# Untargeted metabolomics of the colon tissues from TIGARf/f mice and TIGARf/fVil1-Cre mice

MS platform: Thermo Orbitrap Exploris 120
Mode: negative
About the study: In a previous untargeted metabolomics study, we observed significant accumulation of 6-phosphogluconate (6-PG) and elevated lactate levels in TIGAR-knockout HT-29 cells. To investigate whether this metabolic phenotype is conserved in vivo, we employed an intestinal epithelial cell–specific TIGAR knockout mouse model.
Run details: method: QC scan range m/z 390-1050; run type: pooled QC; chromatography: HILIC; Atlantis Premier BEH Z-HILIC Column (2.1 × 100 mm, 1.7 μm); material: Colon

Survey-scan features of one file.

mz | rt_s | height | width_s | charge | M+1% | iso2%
397.103 | 374 | 1.2e4 | 2 | - | - | -
796.958 | 375 | 2.5e4 | 26 | - | - | -
991.089 | 375 | 2.2e4 | 43 | - | - | -
878.961 | 376 | 1.7e4 | 26 | - | - | -
839.953 | 376 | 1.4e4 | 11 | - | - | -
781.967 | 376 | 1.2e4 | 26 | - | - | -
544.869 | 378 | 1.1e4 | 26 | - | - | -
992.493 | 380 | 1.1e4 | 16 | - | - | -
733.905 | 380 | 1.1e4 | 26 | - | - | -
712.902 | 380 | 1.1e4 | 24 | - | - | -
716.931 | 381 | 4.3e4 | 7 | - | - | -
708.063 | 381 | 2.8e4 | 6 | - | - | -
584.889 | 381 | 2.0e4 | 9 | 1 | 32 | -
719.906 | 381 | 1.6e4 | 9 | - | - | -
773.890 | 381 | 1.5e4 | 6 | - | - | -
793.898 | 381 | 1.3e4 | 6 | 1 | 70 | -
538.956 | 381 | 1.3e4 | 4 | - | - | -
849.890 | 381 | 1.1e4 | 7 | - | - | -
647.928 | 381 | 5.5e4 | 7 | - | - | -
833.917 | 381 | 4.1e4 | 8 | 1 | 25 | -
561.908 | 381 | 4.1e4 | 7 | - | - | -
707.945 | 381 | 3.9e4 | 6 | - | - | -
609.960 | 381 | 3.7e4 | 7 | - | - | -
915.921 | 381 | 3.2e4 | 7 | 1 | 22 | -
981.949 | 381 | 3.0e4 | 9 | - | - | -
392.903 | 381 | 2.4e4 | 7 | - | - | -
661.929 | 381 | 1.9e4 | 7 | - | - | -
732.900 | 381 | 1.9e4 | 6 | - | - | -
607.911 | 381 | 1.8e4 | 7 | - | - | -
691.885 | 381 | 1.8e4 | 6 | 1 | 55 | -
675.915 | 381 | 1.7e4 | 6 | - | - | -
650.900 | 381 | 1.7e4 | 6 | - | - | -
694.938 | 381 | 1.7e4 | 7 | - | - | -
560.942 | 381 | 1.7e4 | 4 | - | - | -
689.915 | 381 | 1.4e4 | 6 | - | - | -
741.889 | 381 | 1.4e4 | 9 | - | - | -
583.890 | 381 | 1.4e4 | 7 | - | - | -
823.895 | 381 | 1.2e4 | 10 | - | - | -
535.957 | 381 | 1.2e4 | 22 | - | - | -
715.937 | 381 | 1.2e4 | 24 | - | - | -
959.956 | 381 | 1.2e4 | 7 | - | - | -
746.905 | 381 | 1.1e4 | 15 | - | - | -
731.913 | 381 | 1.1e4 | 13 | - | - | -
899.946 | 382 | 5.6e4 | 8 | 1 | 24 | -
738.915 | 382 | 5.3e4 | 8 | 1 | 18 | -
612.949 | 382 | 5.3e4 | 7 | - | - | -
751.914 | 382 | 5.0e4 | 8 | 1 | 19 | -
565.927 | 382 | 4.4e4 | 6 | - | - | -
571.933 | 382 | 4.4e4 | 6 | - | - | -
669.908 | 382 | 3.7e4 | 6 | 1 | 18 | -
543.944 | 382 | 3.4e4 | 7 | - | - | -
795.951 | 382 | 2.8e4 | 7 | - | - | -
691.963 | 382 | 2.3e4 | 7 | - | - | -
893.929 | 382 | 2.2e4 | 7 | 1 | 54 | -
997.924 | 382 | 1.9e4 | 7 | - | - | -
708.207 | 382 | 1.6e4 | 25 | - | - | -
975.934 | 382 | 1.6e4 | 7 | - | - | -
745.899 | 382 | 1.3e4 | 6 | - | - | -
710.914 | 382 | 1.3e4 | 7 | - | - | -
869.899 | 382 | 1.2e4 | 8 | - | - | -
725.916 | 382 | 1.2e4 | 6 | - | - | -
991.892 | 382 | 5.4e4 | 47 | - | - | -
562.906 | 382 | 4.1e4 | 7 | 1 | 50 | -
603.957 | 382 | 3.5e4 | 6 | - | - | -
820.921 | 382 | 3.5e4 | 9 | 1 | 28 | -
992.092 | 382 | 3.4e4 | 32 | - | - | -
902.923 | 382 | 2.5e4 | 9 | - | - | -
656.912 | 382 | 2.3e4 | 8 | - | - | -
651.902 | 382 | 1.9e4 | 22 | - | - | -
666.893 | 382 | 1.8e4 | 6 | - | - | -
836.894 | 382 | 1.4e4 | 13 | - | - | -
628.918 | 382 | 1.4e4 | 6 | - | - | -
984.926 | 382 | 1.2e4 | 10 | - | - | -
609.915 | 382 | 1.1e4 | 17 | - | - | -
811.926 | 383 | 3.3e4 | 8 | 1 | 50 | -
754.887 | 383 | 2.2e4 | 9 | - | - | -
417.069 | 383 | 2.2e4 | 5 | - | - | -
439.051 | 383 | 1.9e4 | 5 | - | - | -
711.894 | 383 | 1.7e4 | 5 | - | - | -
877.951 | 383 | 1.6e4 | 7 | - | - | -
633.934 | 383 | 1.1e4 | 21 | - | - | -
648.928 | 383 | 2.6e4 | 26 | - | - | -
402.010 | 383 | 2.1e4 | 7 | - | - | -
652.171 | 383 | 2.1e4 | 4 | - | - | -
566.925 | 383 | 1.8e4 | 26 | 1 | 36 | -
918.898 | 383 | 1.5e4 | 11 | - | - | -
992.291 | 384 | 1.8e4 | 21 | - | - | -
745.987 | 386 | 1.6e4 | 3 | - | - | -
846.052 | 386 | 1.4e4 | 4 | - | - | -
830.960 | 386 | 1.3e4 | 8 | - | - | -
663.983 | 386 | 2.3e4 | 4 | 1 | 35 | -
896.988 | 386 | 1.3e4 | 23 | - | - | -
686.905 | 386 | 1.2e4 | 25 | - | - | -
827.991 | 386 | 1.1e4 | 4 | - | - | -
849.029 | 386 | 1.1e4 | 4 | - | - | -
748.958 | 387 | 1.5e4 | 23 | - | - | -
942.940 | 388 | 1.7e4 | 12 | - | - | -
918.982 | 389 | 2.5e4 | 26 | - | - | -
673.976 | 389 | 1.7e4 | 112 | - | - | -
903.006 | 389 | 3.9e4 | 104 | - | - | -
676.059 | 389 | 1.4e4 | 5 | - | - | -
654.077 | 389 | 1.3e4 | 6 | - | - | -
610.113 | 390 | 4.5e4 | 5 | 1 | 25 | 13
632.095 | 390 | 1.7e4 | 5 | - | - | -
724.925 | 390 | 1.1e4 | 20 | - | - | -
799.006 | 393 | 1.1e4 | 13 | - | - | -
991.290 | 393 | 5.6e4 | 61 | - | - | -
705.017 | 393 | 1.8e4 | 5 | - | - | -
935.056 | 394 | 2.2e4 | 5 | - | - | -
898.021 | 394 | 1.8e4 | 5 | - | - | -
747.004 | 394 | 1.7e4 | 6 | - | - | -
693.035 | 394 | 1.7e4 | 3 | - | - | -
1000.984 | 394 | 1.6e4 | 43 | - | - | -
754.037 | 394 | 1.6e4 | 5 | - | - | -
793.031 | 394 | 1.4e4 | 5 | - | - | -
987.012 | 394 | 1.3e4 | 7 | - | - | -
771.048 | 394 | 3.5e4 | 6 | 1 | 27 | 63
853.051 | 394 | 3.2e4 | 6 | 1 | 42 | 62
825.908 | 394 | 2.9e4 | 32 | 2 | 84 | -
748.987 | 394 | 2.5e4 | 5 | 1 | 43 | 65
830.990 | 394 | 2.4e4 | 5 | 1 | 68 | 66
727.002 | 394 | 2.4e4 | 5 | - | - | -
905.009 | 394 | 1.6e4 | 7 | - | - | -
554.123 | 394 | 1.6e4 | 4 | - | - | -
994.994 | 394 | 1.5e4 | 4 | - | - | -
825.740 | 394 | 1.5e4 | 4 | 3 | 223 | -
784.048 | 394 | 1.4e4 | 5 | - | - | -
899.999 | 394 | 1.3e4 | 6 | - | - | -
758.032 | 394 | 1.1e4 | 3 | - | - | -
947.060 | 395 | 4.4e4 | 6 | 1 | 56 | 24
735.049 | 395 | 3.4e4 | 5 | 1 | 29 | -
899.009 | 395 | 3.0e4 | 5 | - | - | -
796.006 | 395 | 2.8e4 | 5 | - | - | -
685.072 | 395 | 2.4e4 | 3 | 2 | 54 | -
912.995 | 395 | 2.1e4 | 5 | 1 | 62 | 52
707.777 | 395 | 2.0e4 | 6 | - | - | -
1005.096 | 395 | 2.0e4 | 5 | 1 | 42 | -
719.579 | 395 | 1.8e4 | 3 | - | - | -
538.021 | 395 | 1.8e4 | 6 | - | - | -
1032.039 | 395 | 1.7e4 | 6 | - | - | -
932.020 | 395 | 1.7e4 | 4 | - | - | -
1045.036 | 395 | 1.6e4 | 6 | - | - | -
874.043 | 395 | 1.5e4 | 6 | 1 | 82 | -
707.016 | 395 | 1.5e4 | 4 | - | - | -
835.080 | 395 | 1.5e4 | 5 | - | - | -
803.058 | 395 | 1.5e4 | 4 | - | - | -
838.984 | 395 | 1.4e4 | 6 | - | - | -
798.002 | 395 | 1.4e4 | 5 | - | - | -
885.058 | 395 | 1.3e4 | 5 | - | - | -
899.056 | 395 | 1.1e4 | 2 | - | - | -
813.020 | 395 | 1.1e4 | 2 | - | - | -
857.070 | 395 | 5.6e4 | 5 | 1 | 40 | 23
897.019 | 395 | 5.6e4 | 5 | - | - | -
774.022 | 395 | 5.0e4 | 5 | 1 | 27 | 53
683.067 | 395 | 4.7e4 | 3 | 2 | 65 | -
797.048 | 395 | 4.4e4 | 5 | 1 | 25 | 32
1029.062 | 395 | 4.2e4 | 5 | 1 | 28 | -
778.043 | 395 | 4.1e4 | 4 | 1 | 48 | 30
661.086 | 395 | 3.7e4 | 3 | 2 | 44 | -
926.073 | 395 | 3.4e4 | 5 | - | - | -
863.077 | 395 | 3.1e4 | 6 | 1 | 35 | -
752.041 | 395 | 3.0e4 | 5 | - | - | -
677.591 | 395 | 2.5e4 | 3 | - | - | -
817.053 | 395 | 2.3e4 | 5 | - | - | -
823.005 | 395 | 2.0e4 | 8 | - | - | -
801.023 | 395 | 1.9e4 | 5 | 1 | 49 | -
1011.122 | 395 | 1.8e4 | 2 | 1 | 76 | 59
904.009 | 395 | 1.7e4 | 10 | - | - | -
820.027 | 395 | 1.6e4 | 5 | - | - | -
887.036 | 395 | 1.6e4 | 3 | - | - | -
920.991 | 395 | 1.5e4 | 5 | - | - | -
896.026 | 395 | 1.4e4 | 4 | - | - | -
728.998 | 395 | 1.3e4 | 12 | - | - | -
819.018 | 395 | 1.3e4 | 3 | - | - | -
869.026 | 395 | 1.3e4 | 5 | - | - | -
817.989 | 395 | 1.2e4 | 3 | - | - | -
863.017 | 395 | 1.1e4 | 5 | - | - | -
1002.988 | 395 | 1.1e4 | 5 | - | - | -
755.035 | 395 | 1.1e4 | 3 | - | - | -
951.030 | 395 | 1.1e4 | 5 | - | - | -
716.043 | 395 | 1.1e4 | 7 | - | - | -
901.036 | 395 | 1.1e4 | 4 | - | - | -
865.056 | 396 | 5.8e4 | 5 | 1 | 49 | 24
666.098 | 396 | 3.9e4 | 3 | 2 | 46 | -
740.086 | 396 | 3.3e4 | 5 | - | - | -
979.019 | 396 | 3.1e4 | 6 | 1 | 49 | 69
847.043 | 396 | 3.1e4 | 5 | 1 | 35 | -
789.067 | 396 | 3.1e4 | 5 | 1 | 34 | -
753.078 | 396 | 3.0e4 | 5 | 1 | 31 | -
939.073 | 396 | 2.7e4 | 5 | - | - | -
881.032 | 396 | 2.6e4 | 4 | 1 | 55 | 49
767.085 | 396 | 2.5e4 | 4 | 1 | 31 | -
811.049 | 396 | 2.5e4 | 5 | - | - | -
662.085 | 396 | 2.4e4 | 4 | 2 | 51 | -
860.043 | 396 | 2.4e4 | 4 | - | - | -
672.578 | 396 | 2.3e4 | 4 | 1 | 64 | -
707.918 | 396 | 2.1e4 | 17 | - | - | -
705.053 | 396 | 2.0e4 | 4 | 2 | 65 | -
929.046 | 396 | 2.0e4 | 5 | - | - | -
945.080 | 396 | 1.9e4 | 6 | - | - | -
